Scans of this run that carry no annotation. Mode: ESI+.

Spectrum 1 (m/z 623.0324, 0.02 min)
strong (>30%): 477.989 540.007 558.018 623.031
medium (5-30%): 125.990 287.948 289.943 290.926 331.955 351.959 353.955 393.969 413.974 415.971 455.989 457.980 475.994 541.007
weak (<5%): 269.939 291.941 329.958 333.945 352.946 373.964 395.968 478.985

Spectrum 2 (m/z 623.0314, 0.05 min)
strong (>30%): 477.989 540.007 558.016 623.030
medium (5-30%): 289.941 311.947 331.953 333.953 351.960 393.970 413.978 415.972 455.988 457.984 475.992 541.005
weak (<5%): 287.948 291.935 353.956 373.962 395.961 478.986

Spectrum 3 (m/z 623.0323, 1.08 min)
strong (>30%): 477.990 540.007 558.017 623.033
medium (5-30%): 125.990 287.949 289.939 331.952 351.959 353.956 393.970 413.977 415.971 455.987 457.980 475.993 478.991 541.010
weak (<5%): 269.938 290.926 291.938 329.955 373.965 395.966

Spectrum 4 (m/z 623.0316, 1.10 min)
strong (>30%): 477.988 540.007 558.019 623.032
medium (5-30%): 287.947 289.943 331.951 351.958 353.957 393.970 413.975 415.974 455.989 457.984 475.993 478.987 541.008
weak (<5%): 291.941 309.952 373.970 411.981

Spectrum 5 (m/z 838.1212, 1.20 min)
strong (>30%): 622.030
medium (5-30%): 144.041 144.080 217.097 218.091 539.999 621.923 623.029
weak (<5%): 300.043 305.725 622.850 623.958

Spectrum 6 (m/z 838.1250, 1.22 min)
strong (>30%): 217.097 622.032
medium (5-30%): 144.079 622.980 623.025

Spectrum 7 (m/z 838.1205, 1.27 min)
strong (>30%): 144.080 217.097 622.028
medium (5-30%): 540.011 623.032
weak (<5%): 218.098

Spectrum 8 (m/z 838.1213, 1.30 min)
strong (>30%): 144.082 217.098 622.030
medium (5-30%): 623.039

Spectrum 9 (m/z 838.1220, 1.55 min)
strong (>30%): 217.097 622.030
medium (5-30%): 144.080 623.033
weak (<5%): 145.082

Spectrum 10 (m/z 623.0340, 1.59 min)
strong (>30%): 477.990 540.006 558.018 623.032
medium (5-30%): 289.943 331.951 351.960 393.971 413.981 415.973 455.986 457.982 475.994 541.010
weak (<5%): 204.975 269.938 287.942 290.928 291.940 329.957 353.957 395.968 478.985 559.026

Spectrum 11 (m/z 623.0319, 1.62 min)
strong (>30%): 477.991 540.005 558.016 623.032
medium (5-30%): 289.944 290.927 309.952 331.955 351.962 353.956 373.963 393.970 395.966 413.974 415.974 455.989 457.985 475.993 541.009
weak (<5%): 287.945 291.938 311.948 333.949 559.024

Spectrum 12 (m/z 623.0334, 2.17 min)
strong (>30%): 477.987 540.007 558.018 623.033
medium (5-30%): 289.943 331.952 351.960 353.958 393.969 413.973 415.974 455.985 457.983 475.993 478.984 541.013
weak (<5%): 125.990 245.938 269.936 287.948 290.928 291.940 329.961 333.952 373.967 395.970

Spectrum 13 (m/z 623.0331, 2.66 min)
strong (>30%): 477.990 540.006 558.016 623.035
medium (5-30%): 269.937 287.948 289.942 290.926 291.941 331.956 351.962 373.964 393.970 413.975 415.973 455.989 457.984 475.990 541.006
weak (<5%): 125.992 329.958 333.950 353.954 371.968 478.982 559.020

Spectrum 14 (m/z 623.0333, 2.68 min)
strong (>30%): 477.990 540.006 558.016 623.031
medium (5-30%): 289.941 290.929 329.953 331.952 333.949 351.960 353.952 373.966 393.971 413.974 415.971 455.989 457.985 475.994 478.988 541.011
weak (<5%): 125.991 269.935 287.948 291.941 311.947 349.965 352.944 395.971

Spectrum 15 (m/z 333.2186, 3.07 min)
strong (>30%): 301.191 333.216
medium (5-30%): 121.060 125.067 130.070 130.091 144.032 149.065 162.011 180.070 182.025 184.092 226.148 228.111 229.081 232.108 243.099 289.166 302.188 321.109
weak (<5%): 151.064 208.075 228.264 291.110 331.187

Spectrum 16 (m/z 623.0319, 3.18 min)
strong (>30%): 477.990 540.006 558.015 623.030
medium (5-30%): 289.945 331.953 351.959 393.971 413.977 415.971 455.987 457.982 475.994 541.010
weak (<5%): 269.934 329.956 333.950 373.965 395.967 411.981 539.896

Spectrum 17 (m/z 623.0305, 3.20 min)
strong (>30%): 477.991 540.006 558.016 623.034
medium (5-30%): 125.993 269.936 289.943 329.958 331.952 333.952 351.962 373.965 393.968 413.976 415.971 455.985 457.980 475.993 478.987 541.006
weak (<5%): 287.948 290.930 291.936 353.951 416.969

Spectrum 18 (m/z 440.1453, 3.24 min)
strong (>30%): 255.112 283.108
medium (5-30%): 227.081 227.117 240.089 241.080 256.114 266.084 268.077 284.116
weak (<5%): 210.093 267.086

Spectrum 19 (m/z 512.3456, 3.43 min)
strong (>30%): 169.170 197.164 225.159
medium (5-30%): 141.106 171.151 197.129 198.168 199.147 226.156 324.233
weak (<5%): 183.124 183.151 271.107 353.228

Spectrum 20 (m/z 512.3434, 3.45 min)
strong (>30%): 169.170 197.165 225.159
medium (5-30%): 141.099 164.079 171.128 171.151 183.153 189.118 198.166 199.144 209.128 226.157 229.155 232.087 243.075 278.075 296.209 324.210 325.218 341.114 355.180 481.073 482.233 495.266
weak (<5%): 107.089 211.134 214.092 223.130 225.084 235.122 237.086 256.087 262.990 332.112 510.162

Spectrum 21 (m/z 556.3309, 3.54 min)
strong (>30%): 169.170 197.162 225.159
medium (5-30%): 132.102 141.104 147.988 170.177 173.091 173.134 198.172 201.085 203.134 213.120 226.158 242.153 295.060 323.098 326.195 354.208 381.125 393.241 482.241 519.256
weak (<5%): 147.118 161.093 162.083 169.114 171.068 241.120 242.110 332.185 336.206 397.262 437.187 443.224 554.258

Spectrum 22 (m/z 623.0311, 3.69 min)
strong (>30%): 477.988 540.006 558.018 623.032
medium (5-30%): 269.936 287.952 289.941 291.935 331.951 351.951 353.956 393.970 413.977 415.973 455.988 457.983 475.992 478.990 541.009
weak (<5%): 245.936 290.929 391.975 416.964 559.019

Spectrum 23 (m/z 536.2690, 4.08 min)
strong (>30%): 148.005 411.242
medium (5-30%): 121.069 125.095 144.062 147.118 149.010 149.133 178.042 187.150 195.109 199.146 229.157 255.144 283.192 336.097 338.255 376.263 377.244 378.165 393.191 393.231 394.185 395.255 412.238 429.257 463.276 484.218 484.255 500.189 500.215 502.246 503.251 518.256 519.262 536.274

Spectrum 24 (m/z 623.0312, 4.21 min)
strong (>30%): 477.988 540.005 558.016 623.032
medium (5-30%): 289.943 291.937 331.953 333.949 351.960 353.955 393.971 413.979 415.973 455.986 457.986 475.992 478.989 541.009
weak (<5%): 269.936 329.956 395.968 559.016

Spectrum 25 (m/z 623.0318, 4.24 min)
strong (>30%): 477.988 540.006 558.017 623.030
medium (5-30%): 269.933 287.948 289.941 331.954 351.958 353.953 393.970 413.974 415.973 455.986 457.984 475.994 478.993 541.005
weak (<5%): 125.991 248.982 290.929 291.938 292.922 309.953 329.954 349.965 373.961 395.970 411.984

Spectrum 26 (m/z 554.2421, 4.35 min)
strong (>30%): 518.226 536.227
medium (5-30%): 126.018 132.101 149.121 170.088 177.128 182.973 185.128 189.118 197.160 199.146 199.989 223.064 225.163 227.180 248.087 253.186 255.210 260.107 273.095 306.179 328.116 355.209 360.236 471.312 472.316 500.197 502.279 504.295 519.222 532.359 537.184 537.247 538.210 538.265

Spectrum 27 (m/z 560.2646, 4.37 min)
strong (>30%): 560.259
medium (5-30%): 524.230 558.252
weak (<5%): 105.049 105.069 123.047 149.131 159.115 192.097 199.145 230.097 246.109 256.218 261.102 275.096 275.975 319.221 329.130 378.284 380.315 383.204 397.200 462.261 472.301 480.267 522.249 526.261 542.218 554.250

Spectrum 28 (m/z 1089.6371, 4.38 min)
strong (>30%): 395.292 462.265 502.303 520.303 538.310 556.332 557.343 560.268 574.348 575.353
medium (5-30%): 238.078 253.196 255.164 255.204 266.102 271.200 272.208 377.280 395.219 396.313 413.298 471.285 471.320 480.266 481.277 503.301 516.299 521.307 539.316 540.298 558.318 561.269 576.347 596.330 618.287 619.311

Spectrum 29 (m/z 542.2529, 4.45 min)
strong (>30%): 542.250
medium (5-30%): 147.999
weak (<5%): 108.002 131.038 150.005 152.074 184.076 222.113 226.021 260.095 267.082 296.047 309.117 315.137 324.235 338.114 387.164 392.260 434.979 458.119 485.243 516.194 539.290 540.202 540.244

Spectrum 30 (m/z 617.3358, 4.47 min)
strong (>30%): 474.320 477.991 492.312 540.007 617.340
medium (5-30%): 125.990 126.014 138.061 239.944 245.938 284.080 289.949 291.976 292.925 331.954 345.168 353.205 353.953 373.976 393.966 413.980 415.967 455.979 475.310 475.994 485.236 499.677 535.353 558.019 560.274 561.283 599.214 599.321 601.338 602.025 615.301

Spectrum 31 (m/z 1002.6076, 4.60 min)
strong (>30%): 464.282 465.285
medium (5-30%): 466.283 482.291
weak (<5%): 483.295

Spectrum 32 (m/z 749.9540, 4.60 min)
strong (>30%): 464.280 465.284
medium (5-30%): 466.281 482.292

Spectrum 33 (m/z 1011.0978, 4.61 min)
strong (>30%): 464.282 482.293 522.285
medium (5-30%): 465.284 466.284 483.294 500.298 501.311 504.274 523.288 524.288 999.611
weak (<5%): 484.296 486.256 1000.614

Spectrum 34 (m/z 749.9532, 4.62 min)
strong (>30%): 464.281 465.284
medium (5-30%): 466.283 482.292
weak (<5%): 483.294

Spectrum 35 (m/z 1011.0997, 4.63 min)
strong (>30%): 464.282 482.291 522.286
medium (5-30%): 465.288 466.280 483.297 500.304 501.303 504.276 523.290 524.289 999.608 1000.604
weak (<5%): 484.296

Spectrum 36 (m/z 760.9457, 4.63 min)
strong (>30%): 464.282 522.285
medium (5-30%): 465.287 466.287 482.295 486.267 487.271 504.276 505.276 523.288 524.285
weak (<5%): 483.295

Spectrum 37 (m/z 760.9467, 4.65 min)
strong (>30%): 464.282 504.276 522.285
medium (5-30%): 465.286 466.279 482.291 486.263 487.267 505.279 523.288 524.288

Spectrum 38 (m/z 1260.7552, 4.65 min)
strong (>30%): 464.283 482.290 500.301 522.284 999.606 1021.594
medium (5-30%): 465.283 466.286 483.299 484.279 500.229 501.306 502.300 522.199 523.284 524.286 981.587 1000.609 1001.599 1002.627 1022.590 1023.582
weak (<5%): 504.287 1024.581

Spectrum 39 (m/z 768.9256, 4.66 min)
strong (>30%): 464.281 522.286
medium (5-30%): 339.268 465.280 466.282 482.295 486.266 502.234 504.279 523.288
weak (<5%): 505.267 520.246 522.212 544.252

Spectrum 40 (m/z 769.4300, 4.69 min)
strong (>30%): 464.282 465.283 522.281
medium (5-30%): 208.061 339.266 466.282 482.264 482.292 486.268 502.229 504.275 505.285 523.288 544.270
weak (<5%): 201.162 215.176 487.261

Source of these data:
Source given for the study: animalia
Mass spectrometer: maXis
Preparation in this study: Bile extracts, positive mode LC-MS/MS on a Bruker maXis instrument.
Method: positive mode LC-MS/MS, maXis
Material: bile
Dataset: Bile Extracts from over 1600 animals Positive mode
